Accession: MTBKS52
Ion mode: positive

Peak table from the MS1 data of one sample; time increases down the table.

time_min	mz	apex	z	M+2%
1.54	321.989	1.6e1	-	-
1.55	157.014	3.5e1	-	-
1.56	230.992	2.7e1	-	-
1.56	409.018	1.6e1	-	-
1.56	247.130	1.4e1	-	-
1.56	287.979	2.2e1	-	-
1.56	147.029	2.0e1	-	-
1.57	589.083	1.3e1	-	-
1.58	261.061	3.3e1	-	-
1.58	248.032	3.0e1	-	-
1.59	130.967	2.3e1	-	-
1.59	291.953	1.6e1	-	-
1.60	104.108	2.0e1	-	-
1.62	406.137	2.0e1	-	-
1.63	128.951	2.1e1	-	-
1.66	256.965	1.7e1	-	-
1.67	381.075	3.0e1	-	-
1.67	348.070	2.8e1	-	-
1.68	143.958	1.8e1	-	-
1.70	228.971	4.6e1	-	-
1.70	211.964	2.3e1	-	-
1.70	544.119	1.2e1	-	-
1.71	337.088	4.7e1	2	-
1.72	130.965	2.2e1	-	-
1.74	170.080	2.7e1	-	-
1.76	229.033	1.4e1	-	-
1.77	104.106	1.3e1	-	-
1.78	160.109	2.2e1	-	-
1.78	127.038	1.9e1	-	-
1.80	696.071	4.6e1	-	-
1.80	556.139	2.0e1	-	-
1.80	697.084	1.7e1	-	-
1.80	568.131	1.3e1	-	-
1.80	338.099	1.3e1	-	-
1.80	186.963	1.3e1	-	-
1.81	190.071	2.3e1	-	-
1.82	172.059	1.5e1	-	-
1.83	277.061	2.4e1	-	-
1.84	297.102	1.4e1	-	-
1.84	262.089	1.1e1	-	-
1.84	245.072	2.4e1	-	-
1.85	310.137	1.7e1	-	-
1.86	145.009	1.3e1	-	-
1.87	205.034	3.4e1	-	-
1.87	205.120	3.0e1	-	-
1.87	245.026	2.9e1	-	-
1.88	538.123	4.5e1	-	-
1.88	524.193	2.6e1	1	-
1.88	275.566	2.5e1	-	-
1.88	184.082	1.7e1	-	-
1.88	219.135	1.7e1	-	-
1.89	152.057	4.8e1	-	-
1.89	119.049	3.6e1	1	-
1.89	275.019	2.9e1	-	-
1.89	261.058	2.1e1	-	-
1.89	360.993	1.9e1	-	-
1.89	213.122	1.6e1	-	-
1.89	668.061	1.2e1	-	-
1.89	666.070	5.5e1	-	-
1.89	290.136	2.1e1	-	-
1.89	213.978	1.6e1	-	-
1.90	159.030	2.8e1	-	-
1.90	217.953	2.2e1	-	-
1.91	128.951	2.8e1	-	-
1.92	241.154	5.5e1	-	-
1.93	210.038	2.0e1	-	-
1.93	169.011	2.0e1	-	-
1.94	233.149	2.3e1	-	-
1.94	186.960	1.9e1	-	-
1.97	260.164	3.5e1	-	-
1.98	121.065	2.9e1	1	-
1.98	111.018	1.2e1	-	-
2.01	375.225	1.7e1	-	-
2.01	112.963	1.3e1	-	-
2.03	116.070	2.0e1	-	-
2.05	261.059	3.5e1	-	-
2.05	193.128	1.4e1	-	-
2.09	113.965	3.9e1	-	-
2.09	186.962	1.6e1	-	-
2.09	145.934	1.6e1	-	-
2.10	158.963	5.3e1	-	-
2.10	326.188	1.4e1	-	-
2.11	141.959	4.6e1	-	-
2.11	111.022	1.4e1	-	-
2.12	184.062	3.9e1	-	-
2.14	550.119	1.4e1	-	-
2.15	113.962	5.2e1	-	-
2.15	186.958	2.8e1	-	-
2.16	203.141	2.0e1	-	-
2.17	230.162	1.8e1	-	-
2.17	464.083	1.7e1	-	-
2.17	123.043	1.6e1	-	-
2.17	333.110	1.2e1	-	-
2.17	139.028	1.1e1	-	-
2.18	145.050	1.9e1	-	-
2.19	141.961	4.9e1	-	-
2.20	208.063	1.2e1	-	-
2.22	464.071	1.9e1	-	-
2.23	111.020	1.3e1	-	-
2.23	412.045	1.1e1	-	-
2.24	150.054	4.2e1	-	-
2.24	269.109	3.0e1	-	-
2.24	145.928	1.4e1	-	-
2.24	112.962	1.2e1	-	-
2.26	307.077	2.4e1	-	-
2.27	159.966	1.3e1	-	-
2.27	139.023	1.2e1	-	-
2.27	203.137	3.4e1	-	-
2.27	323.067	1.5e1	-	-
2.27	206.105	1.3e1	-	-
2.27	151.098	1.2e1	-	-
2.28	209.041	1.4e1	-	-
2.31	166.087	1.3e1	-	-
2.31	141.056	1.2e1	-	-
2.33	189.125	3.6e1	-	-
2.33	186.956	2.7e1	-	-
2.34	130.967	4.4e1	-	-
2.35	114.971	1.5e1	-	-
2.35	145.933	1.1e1	-	-
2.36	348.176	1.3e1	-	-
2.37	215.139	2.5e1	-	-
2.38	128.952	4.6e1	-	-
2.38	317.181	1.4e1	-	-
2.40	141.959	4.1e1	-	-
2.43	321.096	3.0e1	-	-
2.43	535.132	2.1e1	-	-
2.43	328.194	1.9e1	-	-
2.44	143.069	3.7e1	-	-
2.44	215.143	2.0e1	-	-
2.45	186.150	1.2e1	-	-
2.46	247.128	5.8e1	-	-
2.46	111.020	2.1e1	-	-
2.47	322.081	1.3e1	-	-
2.47	111.982	1.3e1	-	-
2.48	128.955	3.5e1	-	-
2.48	186.955	2.0e1	-	-
2.49	113.964	5.8e1	-	-
2.50	114.971	1.5e1	-	-
2.51	286.174	3.0e1	-	-
2.51	189.958	2.6e1	-	-
2.51	116.069	1.5e1	-	-
2.51	280.105	1.2e1	-	-
2.52	279.097	4.1e1	-	-
2.52	247.959	3.2e1	-	-
2.53	219.968	5.0e1	-	-
2.53	215.132	1.2e1	-	-
2.55	131.049	5.5e1	-	-
2.55	103.055	3.4e1	-	-
2.57	111.018	1.5e1	-	-
2.57	746.390	1.4e1	-	-
2.57	112.957	1.2e1	-	-
2.60	137.059	5.9e1	-	-
2.60	186.959	2.3e1	-	-
2.66	132.103	1.2e1	-	-
2.66	370.003	3.2e1	-	-
2.66	111.022	1.7e1	-	-
2.66	137.025	1.5e1	-	-
2.67	165.056	3.2e1	-	-
2.69	123.047	3.2e1	-	-
2.70	186.956	2.1e1	-	-
2.70	115.965	1.2e1	-	-
2.71	221.125	4.2e1	-	-
2.72	315.104	1.4e1	-	-
2.74	173.131	2.0e1	-	-
2.75	516.233	1.4e1	-	-
2.78	159.027	4.5e1	-	-
2.79	221.058	1.1e1	-	-
2.82	114.971	1.2e1	-	-
2.84	117.938	1.3e1	-	-
2.85	526.017	2.1e1	-	-
2.86	132.103	2.4e1	-	-
2.90	113.964	5.8e1	-	-
2.90	231.173	4.7e1	-	-
2.90	112.016	1.2e1	-	-
2.91	363.161	5.4e1	-	-
2.93	476.174	3.9e1	-	-
2.93	247.129	1.8e1	-	-
2.93	243.133	4.7e1	-	-
2.93	335.109	2.8e1	-	-
2.93	135.104	2.8e1	-	-
2.93	328.194	2.1e1	-	-
2.94	342.216	4.5e1	-	-
2.95	229.160	2.3e1	-	-
2.96	111.985	1.6e1	-	-
2.96	145.938	1.5e1	-	-
2.98	186.960	2.7e1	-	-
3.01	159.963	1.1e1	-	-
3.03	139.025	1.3e1	-	-
3.04	299.099	1.8e1	-	-
3.04	111.020	2.3e1	-	-
3.08	206.046	1.9e1	-	-
3.08	757.179	1.7e1	-	-
3.09	231.169	4.5e1	-	-
3.09	235.145	4.4e1	-	-
3.09	253.119	3.8e1	-	-
3.10	116.074	1.3e1	-	-
3.12	186.962	2.4e1	-	-
3.12	379.135	1.7e1	-	-
3.13	157.085	3.5e1	-	-
3.14	115.965	1.5e1	-	-
3.15	111.985	1.4e1	-	-
3.15	128.953	3.9e1	-	-
3.15	700.166	1.3e1	-	-
3.19	114.971	1.4e1	-	-
3.19	100.507	1.1e1	-	-
3.21	593.197	3.3e1	-	-
3.21	165.056	1.5e1	-	-
3.22	483.048	4.5e1	-	-
3.23	411.088	5.8e1	-	-
3.23	353.085	3.6e1	-	-
3.26	166.087	1.1e1	-	-
3.26	112.958	1.2e1	-	-
3.28	186.960	2.9e1	-	-
3.28	112.016	1.2e1	-	-
3.29	141.959	4.1e1	-	-
3.29	743.205	1.7e1	-	-
3.30	494.162	2.7e1	-	-
3.31	277.120	1.6e1	-	-
3.32	128.951	4.2e1	-	-
3.33	757.212	4.1e1	-	-
3.33	305.156	2.5e1	-	-
3.37	581.159	1.6e1	-	-
3.38	743.189	1.5e1	-	-
3.38	111.984	1.3e1	-	-
3.39	186.955	2.4e1	-	-
3.39	117.938	1.2e1	-	-
3.40	552.250	3.9e1	-	-
3.40	568.117	1.1e1	-	-
3.45	303.144	3.1e1	-	-
3.45	147.049	2.1e1	-	-
3.46	581.148	1.1e1	-	-
3.48	316.222	1.9e1	-	-
3.48	115.965	1.4e1	-	-
3.48	377.177	1.8e1	-	-
3.49	374.223	1.8e1	-	-
3.50	583.163	2.2e1	-	-
3.51	612.167	3.6e1	-	-
3.51	344.183	2.0e1	-	-
3.53	111.020	3.5e1	-	-
3.53	111.980	1.3e1	-	-
3.55	363.103	3.3e1	-	-
3.55	127.076	2.6e1	-	-
3.55	236.102	2.4e1	-	-
3.55	595.296	2.1e1	-	-
3.56	743.203	3.7e1	-	-
3.59	295.127	3.3e1	-	-
3.60	1742.449	5.6e1	-	-
3.60	635.075	4.8e1	1	-
3.60	634.057	4.5e1	2	-
3.60	680.069	3.5e1	-	-
3.60	597.148	3.3e1	-	-
3.60	629.128	1.6e1	-	-
3.60	682.064	1.6e1	-	-
3.61	1183.280	5.9e1	1	-
3.61	693.068	2.8e1	-	-
3.61	600.118	1.6e1	-	-
3.62	436.171	2.8e1	1	-
3.64	130.158	1.5e1	-	-
3.64	114.974	1.3e1	-	-
3.65	727.212	3.9e1	-	-
3.67	115.967	1.6e1	-	-
3.68	177.057	4.2e1	-	-
3.68	565.156	1.5e1	-	-
3.69	409.209	1.3e1	-	-
3.70	401.160	5.6e1	-	-
3.71	402.154	1.5e1	-	-
3.71	493.135	1.4e1	-	-
3.73	154.989	1.3e1	-	-
3.75	598.610	1.3e1	-	-
3.75	128.952	4.6e1	-	-
3.76	172.000	1.2e1	-	-
3.77	265.159	3.4e1	-	-
3.77	186.959	2.9e1	-	-
3.77	115.967	1.3e1	-	-
3.79	451.118	1.9e1	-	-
3.79	560.766	1.2e1	-	-
3.80	318.034	2.0e1	-	-
3.80	924.124	1.8e1	-	-
3.81	597.157	4.6e1	1	-
3.81	681.073	4.5e1	-	-
3.82	634.562	1.8e1	-	-
3.84	388.250	1.9e1	-	-
3.85	338.548	3.2e1	-	-
3.85	406.168	1.7e1	-	-
3.85	675.085	1.4e1	-	-
3.86	607.606	4.6e1	-	-
3.86	1794.389	2.0e1	-	-
3.86	599.129	1.3e1	-	-
3.86	169.977	1.2e1	-	-
3.86	608.602	5.8e1	-	-
3.86	1741.440	5.4e1	1	-
3.86	1216.208	4.4e1	-	-
3.86	585.170	2.9e1	-	-
3.86	681.063	2.2e1	-	-
3.86	599.108	1.9e1	-	-
3.86	1795.366	1.8e1	-	-
3.86	1218.196	1.7e1	-	-
3.86	339.539	1.6e1	2	-
3.87	600.111	5.1e1	-	-
3.87	1199.213	5.0e1	1	-
3.87	597.145	4.6e1	-	-
3.87	908.659	1.1e1	-	-
3.88	445.109	2.1e1	-	-
3.88	111.982	1.6e1	-	-
3.89	1152.293	3.6e1	-	-
3.89	549.145	2.2e1	-	-
3.89	1131.309	2.1e1	-	-
3.90	637.128	1.6e1	-	-
3.91	130.965	3.5e1	-	-
3.91	757.200	3.0e1	-	-
3.92	1175.307	1.9e1	-	-
3.92	627.155	4.6e1	-	-
3.92	754.061	2.3e1	-	-
3.92	385.126	2.2e1	-	-
3.92	442.126	1.3e1	-	-
3.93	625.149	3.1e1	-	-
3.94	644.152	4.8e1	-	-
3.94	1000.125	2.4e1	-	-
3.95	662.070	2.4e1	-	-
3.95	139.027	1.4e1	-	-
3.97	727.206	4.1e1	-	-
3.99	111.020	2.7e1	-	-
4.00	431.998	5.0e1	-	-
4.00	141.964	2.8e1	-	-
4.00	617.142	2.0e1	-	-
4.02	113.966	4.3e1	-	-
4.02	779.188	1.2e1	-	-
4.03	209.155	4.2e1	-	-
4.03	207.135	1.4e1	-	-
4.03	272.112	4.3e1	-	-
4.03	115.965	1.3e1	-	-
4.04	437.219	4.4e1	-	-
4.06	618.066	4.9e1	-	-
4.06	1152.301	2.8e1	-	-
4.06	664.064	2.7e1	-	-
4.06	665.083	2.1e1	-	-
4.08	433.107	3.6e1	-	-
4.08	1068.118	5.8e1	-	-
4.11	113.963	4.5e1	-	-
4.12	549.020	1.2e1	-	-
4.14	151.042	4.3e1	-	-
4.14	159.103	3.9e1	-	-
4.14	1035.255	1.5e1	-	-
4.14	691.649	2.4e1	-	-
4.15	619.077	5.7e1	-	-
4.15	664.071	4.3e1	-	-
4.15	330.553	2.9e1	-	-
4.15	1167.251	2.3e1	-	-
4.16	567.346	4.4e1	-	-
4.16	1747.359	4.4e1	-	-
4.16	1185.237	4.1e1	-	-
4.16	603.112	3.8e1	-	-
4.16	665.069	3.8e1	-	-
4.16	1131.317	3.5e1	-	-
4.16	956.129	2.6e1	-	-
4.16	331.551	2.0e1	-	-
4.16	900.150	1.9e1	-	-
4.17	340.080	4.1e1	-	-
4.17	310.039	3.0e1	-	-
4.17	583.094	1.3e1	2	-
4.18	569.008	2.1e1	-	-
4.18	1186.217	1.4e1	-	-
4.18	700.356	1.1e1	-	-
4.19	563.208	4.1e1	-	-
4.19	335.131	1.6e1	-	-
4.19	112.015	1.2e1	-	-
4.20	159.100	3.7e1	-	-
4.20	579.178	1.9e1	-	-
4.20	612.160	1.8e1	-	-
4.20	758.233	1.3e1	-	-
4.20	169.982	1.2e1	-	-
4.22	111.019	3.3e1	-	-
4.22	177.055	2.0e1	-	-
4.22	494.146	1.4e1	-	-
4.23	757.223	4.6e1	-	-
4.23	111.986	2.1e1	-	-
4.24	113.964	4.6e1	-	-
4.24	801.246	3.1e1	-	-
4.24	141.960	3.0e1	-	-
4.24	481.254	2.7e1	-	-
4.24	330.239	2.3e1	-	-
4.24	355.059	1.4e1	-	-
4.26	481.141	1.3e1	-	-
4.29	595.744	5.0e1	-	-
4.29	1213.326	4.8e1	-	-
4.29	633.123	4.4e1	-	-
4.29	325.037	2.0e1	-	-
4.29	694.084	1.6e1	-	-
4.30	1245.253	5.3e1	-	-
4.30	529.043	4.2e1	1	-
4.30	1246.237	2.7e1	-	-
4.30	945.156	1.7e1	-	-
4.30	692.098	1.3e1	-	-
4.30	528.028	1.1e1	-	-
4.30	435.222	1.6e1	-	-
4.30	648.573	1.5e1	-	-
4.32	110.016	1.1e1	-	-
4.34	113.966	4.8e1	-	-
4.34	593.147	2.3e1	-	-
4.35	186.958	3.0e1	-	-
